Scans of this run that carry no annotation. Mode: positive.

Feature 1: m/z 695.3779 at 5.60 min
694.3998; 585
694.8890; 459
695.3783; 10000

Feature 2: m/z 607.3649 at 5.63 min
80.9458; 140
440.1661; 162
607.3655; 10000

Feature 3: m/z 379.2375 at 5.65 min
77.0381; 199
79.0539; 118
81.0688; 380
95.0843; 708
105.0323; 10000
106.0355; 746
122.0588; 2473
123.0626; 218
134.0584; 777
137.1310; 2710
138.1342; 293
154.1581; 2070
155.1607; 198
257.1995; 336
258.1840; 1995
259.1875; 324
379.2367; 1174

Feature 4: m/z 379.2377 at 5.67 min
77.0379; 178
81.0683; 381
95.0844; 915
105.0323; 10000
106.0360; 590
122.0590; 2185
123.0623; 205
134.0589; 561
137.1315; 2415
138.1344; 303
154.1578; 1538
155.1619; 140
257.2007; 180
258.1843; 1340
259.1870; 176
379.2375; 743

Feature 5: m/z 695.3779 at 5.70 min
323.2555; 1155
695.3824; 10000

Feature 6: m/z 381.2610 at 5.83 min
121.0621; 57
171.0612; 4639
172.0646; 115
173.0775; 1440
363.2541; 86
381.2606; 10000

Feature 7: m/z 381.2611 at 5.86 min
105.0324; 71
122.0596; 85
137.1315; 87
149.0239; 72
166.0508; 59
171.0616; 4219
172.0665; 253
173.0777; 1035
174.0841; 67
319.2262; 92
321.2407; 55
363.2483; 63
379.2375; 61
381.2606; 10000

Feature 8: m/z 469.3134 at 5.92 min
127.0360; 123
129.0518; 118
171.0615; 742
172.0646; 67
173.0774; 323
185.1536; 68
215.0889; 474
217.1026; 254
259.1149; 4172
260.1160; 549
261.1289; 536
321.2374; 79
322.2442; 78
363.2504; 91
365.2664; 144
467.2980; 72
469.3135; 10000

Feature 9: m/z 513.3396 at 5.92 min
171.0633; 264
173.0753; 172
185.1535; 297
215.0899; 714
216.0907; 133
217.1045; 238
303.1419; 2297
304.1445; 457
305.1537; 385
365.2632; 255
471.1957; 174
511.3285; 243
513.3388; 10000

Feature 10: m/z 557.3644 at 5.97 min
80.9444; 253
215.0867; 1254
216.9210; 339
259.1128; 1353
303.1382; 853
318.2372; 323
347.1678; 826
363.2097; 332
554.3362; 494
554.8365; 675
555.3470; 2278
555.8442; 250
557.3666; 10000

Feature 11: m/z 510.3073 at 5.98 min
259.1152; 10000
261.1315; 3088
323.2595; 995
510.3124; 924

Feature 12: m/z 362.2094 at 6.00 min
95.0836; 1053
105.0325; 9390
121.0279; 801
122.0619; 515
133.0245; 1377
134.0621; 459
135.1134; 644
137.1311; 2688
148.0378; 4316
149.0230; 10000
154.1591; 1613
165.0645; 1232
166.0481; 2032
203.1100; 986
284.1644; 6445
285.1673; 817

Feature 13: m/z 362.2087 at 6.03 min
81.0718; 1139
95.0839; 688
105.0322; 9526
106.0367; 468
121.0265; 564
133.0269; 1005
137.1307; 5347
148.0388; 2815
149.0222; 10000
150.0266; 1316
154.1594; 844
165.0650; 2605
166.0470; 1821
177.0670; 763
203.1134; 1622
284.1650; 1403
285.1700; 586
301.1921; 634

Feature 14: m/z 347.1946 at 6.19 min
104.9701; 1254
153.0869; 637
171.0979; 5396
172.1019; 351
235.0690; 10000
236.0731; 539
347.1945; 799

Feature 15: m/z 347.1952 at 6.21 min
73.0637; 333
104.9699; 2279
131.1059; 112
153.0873; 623
171.0978; 7305
172.1014; 480
235.0695; 10000
236.0720; 607
347.1941; 826

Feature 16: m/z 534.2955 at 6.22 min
81.0679; 766
95.0841; 871
137.1313; 6436
148.0374; 1470
149.0221; 10000
150.0255; 988
154.1579; 2379
166.0491; 3127
178.0487; 655
283.1767; 745
284.1622; 1929
301.1899; 1271
302.1719; 2583
430.2141; 660
448.2229; 4331
449.2199; 2026
466.2314; 942
534.2964; 594

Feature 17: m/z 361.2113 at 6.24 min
105.0332; 504
118.9856; 606
137.1313; 392
148.0392; 374
149.0223; 602
171.0974; 10000
172.1022; 1057
203.1107; 379
231.1173; 450
249.0850; 7261
250.0866; 709
361.2100; 2747

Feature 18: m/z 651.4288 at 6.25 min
133.0834; 269
249.1592; 436
428.1949; 247
648.3887; 266
648.8870; 241
649.4078; 314
651.4272; 10000

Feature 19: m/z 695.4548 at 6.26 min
133.0849; 682
158.9634; 530
220.9336; 370
226.9522; 325
307.2645; 682
357.1444; 555
427.2105; 830
659.6299; 427
682.1490; 386
692.4287; 439
692.6581; 357
693.1507; 362
693.4183; 793
695.4548; 10000

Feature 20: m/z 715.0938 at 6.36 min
89.0586; 770
133.0841; 523
144.0766; 321
177.1114; 355
226.9497; 364
262.9196; 446
307.2625; 2110
347.1939; 661
481.2565; 339
569.3091; 367
670.7217; 706
671.0696; 504
671.3958; 428
671.7361; 474
712.7493; 416
713.0801; 437
713.4410; 394
715.0872; 10000

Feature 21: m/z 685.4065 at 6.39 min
81.0655; 231
89.0576; 256
133.0853; 1159
177.1116; 253
245.2217; 233
307.2614; 1538
308.2678; 825
309.2704; 251
357.1420; 532
525.2896; 271
569.3121; 374
618.8614; 218
641.3699; 740
641.7132; 655
652.1223; 351
652.8821; 223
670.7289; 301
685.4036; 10000

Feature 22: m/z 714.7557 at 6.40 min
89.0596; 287
95.0833; 301
133.0846; 847
245.2231; 472
305.1567; 282
307.2615; 1813
308.2639; 320
481.2600; 409
569.3064; 327
613.3407; 261
630.3722; 228
670.7289; 491
671.0729; 566
671.3935; 244
711.4313; 266
712.7519; 494
713.0800; 830
714.7543; 10000

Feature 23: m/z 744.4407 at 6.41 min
81.0682; 335
133.0850; 779
137.1331; 384
200.9539; 301
284.1642; 631
301.2011; 357
307.2621; 1192
308.2648; 379
448.2238; 811
481.2720; 408
700.0731; 792
700.4141; 779
700.7479; 624
701.0811; 313
742.0996; 554
742.4339; 558
742.7789; 347
744.4377; 10000

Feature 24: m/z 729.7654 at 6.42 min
89.0587; 584
95.0843; 452
133.0840; 719
307.2620; 1643
308.2675; 428
393.2073; 228
492.2287; 213
613.3365; 317
685.4000; 472
685.7332; 568
686.0753; 493
686.4077; 319
698.3921; 236
726.7592; 273
727.4289; 665
727.7570; 371
729.7649; 10000

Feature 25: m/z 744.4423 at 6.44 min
89.0585; 919
133.0842; 579
158.9630; 386
160.0392; 696
226.9486; 447
284.1649; 599
302.1679; 442
307.2637; 1082
437.2285; 493
448.2199; 1183
449.2075; 777
700.0693; 538
700.4162; 1523
701.4008; 452
744.4365; 10000

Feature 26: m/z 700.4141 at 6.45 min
226.9509; 2057
261.1303; 1257
307.2630; 3342
644.0167; 1485
684.9046; 1100
685.1483; 1443
685.4009; 1085
698.0743; 1528
698.3940; 1557
700.4133; 10000

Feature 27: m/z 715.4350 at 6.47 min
89.0582; 254
133.0844; 897
307.2641; 1283
308.2664; 245
349.1845; 266
649.8979; 263
713.3989; 239
715.4319; 10000

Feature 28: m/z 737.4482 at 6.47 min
89.0592; 289
133.0858; 375
177.1086; 231
200.9505; 375
227.1993; 171
307.2619; 669
308.2635; 367
671.4059; 262
690.4154; 173
715.1028; 316
734.0874; 184
734.4273; 604
734.7749; 293
734.9391; 307
735.4426; 333
737.4462; 10000

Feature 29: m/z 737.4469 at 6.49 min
89.0593; 157
133.0831; 263
137.1330; 82
177.1105; 91
263.2362; 82
307.2632; 811
308.2633; 213
671.3991; 65
672.4185; 63
680.3931; 99
690.4056; 148
719.4225; 115
734.0972; 211
734.4361; 363
734.7722; 144
735.1141; 76
735.4467; 102
737.4477; 10000

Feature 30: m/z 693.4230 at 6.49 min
89.0585; 204
133.0842; 338
177.1108; 217
226.9498; 123
307.2631; 992
308.2632; 289
646.0555; 149
646.3839; 255
646.7224; 163
675.4041; 199
675.7243; 115
676.0652; 122
690.0750; 887
690.4076; 1689
690.7438; 857
691.0770; 518
691.4175; 316
693.4200; 10000

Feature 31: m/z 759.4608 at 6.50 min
89.0583; 134
133.0851; 357
177.1108; 193
307.2619; 1076
308.2673; 285
569.3171; 61
690.0779; 56
693.4225; 89
693.9271; 88
734.1027; 77
756.4473; 97
756.9479; 134
757.4641; 88
759.4601; 10000

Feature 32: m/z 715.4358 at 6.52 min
89.0585; 148
95.0846; 83
109.1000; 72
133.0845; 362
145.0842; 58
177.1110; 110
307.2623; 1277
308.2672; 266
646.3807; 85
649.3912; 80
690.0757; 201
690.4078; 228
690.7444; 161
691.0795; 69
712.4276; 193
712.9237; 134
713.4229; 75
715.4340; 10000

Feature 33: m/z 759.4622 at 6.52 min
89.0585; 186
109.1001; 70
133.0848; 403
177.1109; 162
307.2629; 1248
308.2654; 314
693.4174; 151
693.9207; 124
734.4396; 55
756.4475; 185
756.9563; 156
757.9531; 64
759.4605; 10000

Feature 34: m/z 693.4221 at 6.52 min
89.0584; 265
95.0850; 95
133.0847; 543
177.1101; 175
307.2616; 1243
308.2657; 325
646.0479; 286
646.3822; 253
646.7189; 148
675.3976; 240
675.7347; 185
690.0743; 967
690.4090; 1829
690.7432; 914
690.9175; 187
691.0782; 505
691.4102; 361
693.4205; 10000

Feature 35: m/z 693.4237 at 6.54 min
89.0584; 232
133.0849; 510
177.1116; 149
307.2629; 1606
308.2656; 435
627.3777; 102
646.0487; 188
646.3885; 161
675.4006; 161
675.7354; 174
676.0699; 116
690.0741; 982
690.4099; 2146
690.7441; 1233
690.9168; 108
691.0790; 661
691.4107; 298
693.4213; 10000

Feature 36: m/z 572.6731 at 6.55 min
89.0581; 464
109.0997; 327
133.0844; 958
177.1131; 239
217.1060; 219
233.0656; 209
284.1971; 216
306.2059; 188
307.2634; 1749
308.2648; 436
393.2075; 191
439.2349; 180
481.2631; 311
525.2902; 264
569.3131; 434
570.6693; 775
571.0137; 273
572.6708; 10000

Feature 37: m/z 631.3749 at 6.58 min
89.0578; 295
95.0837; 131
109.0985; 252
133.0863; 630
177.1095; 156
307.2623; 900
309.2672; 151
437.2372; 211
525.2922; 243
587.3508; 491
587.6754; 348
588.0112; 205
613.3364; 159
627.8851; 496
628.3891; 289
629.3872; 168
629.7202; 194
631.3735; 10000

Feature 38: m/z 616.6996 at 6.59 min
89.0617; 537
133.0871; 518
307.2630; 1947
371.1630; 707
373.9583; 411
393.9708; 1391
413.9705; 1103
415.9795; 537
455.9895; 1021
475.9990; 1576
477.9847; 1391
540.0081; 3279
558.0170; 1625
572.6667; 825
573.0054; 895
613.3463; 400
615.0155; 548
616.6973; 10000

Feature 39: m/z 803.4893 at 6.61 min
89.0579; 235
133.0869; 542
177.1098; 345
213.1821; 758
307.2641; 1488
308.2659; 199
371.1660; 263
737.4444; 725
737.9504; 204
738.4570; 223
800.4777; 202
800.9797; 228
803.4893; 10000

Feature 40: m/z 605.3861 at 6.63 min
216.9198; 515
584.0035; 556
602.3690; 1382
603.3524; 1118
603.4032; 679
605.3867; 10000

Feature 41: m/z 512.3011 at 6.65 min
105.0327; 6084
122.0574; 2693
137.1311; 10000
138.1339; 1167
148.0387; 2693
149.0229; 6113
154.1598; 2346
166.0487; 2505
258.1822; 1508
284.1649; 1642
301.1932; 2644
302.1755; 2018
404.2299; 1587
430.2203; 1453
448.2239; 4602
449.2173; 2389
466.2277; 1750
512.3002; 1283

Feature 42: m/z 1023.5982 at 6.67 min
226.9505; 367
258.1864; 323
300.1945; 323
302.1712; 826
437.3159; 347
448.2472; 351
454.3554; 483
466.2478; 382
558.3792; 460
602.3593; 850
603.3560; 530
704.4144; 472
748.4139; 994
766.4268; 530
858.5457; 421
902.5405; 729
903.5525; 308
1023.5980; 10000

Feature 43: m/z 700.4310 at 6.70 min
81.0700; 55
89.0588; 111
109.0994; 63
133.0864; 124
151.1500; 69
177.1120; 67
307.2633; 605
308.2661; 171
634.3874; 101
634.8896; 59
643.3732; 52
697.4179; 72
697.9240; 101
700.4297; 10000

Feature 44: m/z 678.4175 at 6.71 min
89.0589; 93
133.0847; 83
177.1119; 53
307.2627; 664
308.2647; 174
612.3788; 129
612.8782; 70
621.3610; 52
675.4109; 67
675.9096; 100
678.4163; 10000

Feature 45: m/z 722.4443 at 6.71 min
89.0600; 89
133.0840; 190
144.0746; 83
155.0987; 92
177.1114; 82
265.1644; 80
307.2636; 733
308.2658; 196
343.2207; 347
524.2648; 99
634.3926; 128
634.8869; 76
656.4024; 906
656.9032; 751
657.4102; 343
657.9073; 83
665.3956; 62
722.4434; 10000

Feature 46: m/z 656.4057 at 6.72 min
95.0842; 62
133.0853; 133
307.2635; 609
308.2639; 124
590.3642; 113
590.8672; 79
599.3555; 55
599.8546; 52
653.3969; 118
653.8985; 55
656.4039; 10000

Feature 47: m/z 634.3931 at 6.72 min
89.0592; 77
133.0846; 103
177.1132; 60
307.2625; 611
308.2664; 97
568.3527; 92
577.3428; 53
577.8436; 53
631.3854; 81
631.8809; 59
634.3903; 10000

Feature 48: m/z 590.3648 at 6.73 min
89.0586; 96
95.0850; 60
133.0844; 100
307.2627; 601
308.2667; 131
533.3121; 66
587.3561; 90
587.8555; 64
590.3638; 10000

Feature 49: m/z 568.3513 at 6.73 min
89.0588; 89
95.0843; 88
133.0851; 121
177.1110; 67
307.2621; 589
308.2670; 146
511.2990; 64
565.3411; 76
568.3503; 10000

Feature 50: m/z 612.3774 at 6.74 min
89.0585; 55
95.0832; 58
133.0846; 130
307.2623; 619
308.2660; 155
343.2213; 53
546.3395; 329
546.8368; 183
547.3355; 56
555.3244; 52
609.3668; 72
610.3712; 55
612.3768; 10000

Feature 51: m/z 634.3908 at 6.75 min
89.0577; 156
109.0994; 59
133.0842; 120
137.1352; 65
149.0231; 64
177.1097; 79
188.0997; 51
307.2621; 881
308.2666; 124
309.2700; 54
371.1721; 76
546.3378; 56
568.3495; 399
568.8564; 194
577.8356; 58
631.3845; 78
631.8870; 54
634.3901; 10000

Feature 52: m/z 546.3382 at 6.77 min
80.0533; 78
81.0671; 80
89.0585; 113
95.0854; 147
97.1000; 93
109.1002; 69
133.0852; 206
137.1299; 88
165.1644; 64
177.1084; 91
307.2640; 978
308.2664; 170
431.2782; 74
489.2884; 63
543.3754; 138
544.3312; 135
544.3807; 71
546.3369; 10000

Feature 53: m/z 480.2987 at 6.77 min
89.0583; 1051
95.0834; 789
147.1134; 420
152.0594; 389
158.9611; 497
177.1106; 667
245.2274; 626
284.1998; 436
306.2063; 1215
307.2626; 2546
460.2745; 559
477.2895; 518
477.7910; 620
480.2973; 10000

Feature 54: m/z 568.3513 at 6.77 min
89.0589; 84
133.0848; 180
177.1124; 76
195.1219; 67
263.2376; 52
307.2625; 579
308.2680; 91
566.3420; 74
568.3507; 10000

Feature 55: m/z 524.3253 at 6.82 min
109.1002; 270
133.0834; 221
307.2609; 808
308.2662; 389
521.3475; 193
524.3244; 10000

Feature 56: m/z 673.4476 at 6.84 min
227.1988; 352
228.2003; 65
671.4158; 61
673.4482; 10000

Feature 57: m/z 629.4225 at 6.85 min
89.0583; 135
133.0846; 141
227.1999; 1610
228.2059; 188
333.1910; 77
563.3419; 88
629.4169; 10000

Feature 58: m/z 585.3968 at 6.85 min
89.0606; 647
133.0861; 778
227.1993; 10000
228.2023; 2990

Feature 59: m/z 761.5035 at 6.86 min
216.9179; 105
226.9469; 397
352.8978; 116
585.3535; 152
629.3969; 135
758.4667; 171
759.4628; 119
761.5029; 10000

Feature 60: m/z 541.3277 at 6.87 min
89.0590; 78
133.0853; 89
227.2000; 1289
228.2026; 177
541.3267; 10000

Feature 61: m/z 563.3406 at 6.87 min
133.0855; 67
227.1997; 1048
228.2041; 147
497.2993; 146
497.8023; 75
560.3333; 56
563.3398; 10000

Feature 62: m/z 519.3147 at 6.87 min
89.0591; 51
133.0843; 85
227.1998; 1351
228.2032; 224
519.3137; 10000

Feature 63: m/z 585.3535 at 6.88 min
89.0569; 76
133.0842; 129
177.1143; 53
227.1997; 872
228.2048; 228
475.2843; 274
475.7921; 109
476.2869; 57
497.3044; 253
497.8010; 123
519.3151; 1110
519.8161; 734
520.3179; 159
582.8419; 54
585.3531; 10000

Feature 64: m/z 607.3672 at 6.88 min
128.9504; 289
227.2001; 1094
228.2038; 406
475.2881; 721
475.7866; 449
497.3001; 2457
497.8000; 872
498.3046; 317
498.8085; 248
505.7837; 302
519.3146; 567
519.8148; 615
527.2970; 252
541.3273; 1987
541.8329; 1737
542.3306; 561
605.4276; 227
607.3657; 10000

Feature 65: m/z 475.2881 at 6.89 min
89.0589; 196
95.0840; 66
133.0839; 139
174.0713; 67
177.1115; 66
196.0845; 50
227.1999; 3433
228.2034; 585
229.2048; 58
472.2785; 121
472.7792; 86
475.2874; 10000

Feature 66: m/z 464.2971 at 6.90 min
89.0587; 242
95.0852; 155
109.0997; 140
133.0847; 198
177.1105; 127
227.2000; 10000
228.2032; 1788
229.2053; 103
289.1606; 111
333.1886; 411
377.2143; 372
431.2606; 149

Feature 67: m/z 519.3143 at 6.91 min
196.0843; 125
227.1999; 1995
228.2019; 327
233.0678; 179
326.1477; 117
453.2708; 352
453.7667; 102
516.7987; 155
517.3665; 234
519.3142; 10000

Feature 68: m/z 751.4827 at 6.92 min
751.4835; 10000
751.8497; 159
751.9445; 100

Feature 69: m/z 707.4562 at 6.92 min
707.4573; 10000
707.8118; 172
707.9044; 115

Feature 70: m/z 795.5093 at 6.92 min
795.5090; 10000

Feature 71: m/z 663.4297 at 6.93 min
463.2517; 51
663.4308; 10000

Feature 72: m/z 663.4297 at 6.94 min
463.2516; 60
663.4304; 10000

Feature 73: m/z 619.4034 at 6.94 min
419.2246; 85
619.4041; 10000

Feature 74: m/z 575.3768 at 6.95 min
375.1992; 118
575.3781; 10000

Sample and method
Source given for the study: Marine Sediment
Mass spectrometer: impact
Material: marine reef sediment
Extract: 50% methanol
Method: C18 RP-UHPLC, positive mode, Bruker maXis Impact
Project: SEED Sediment Samples Dec 2018
Repository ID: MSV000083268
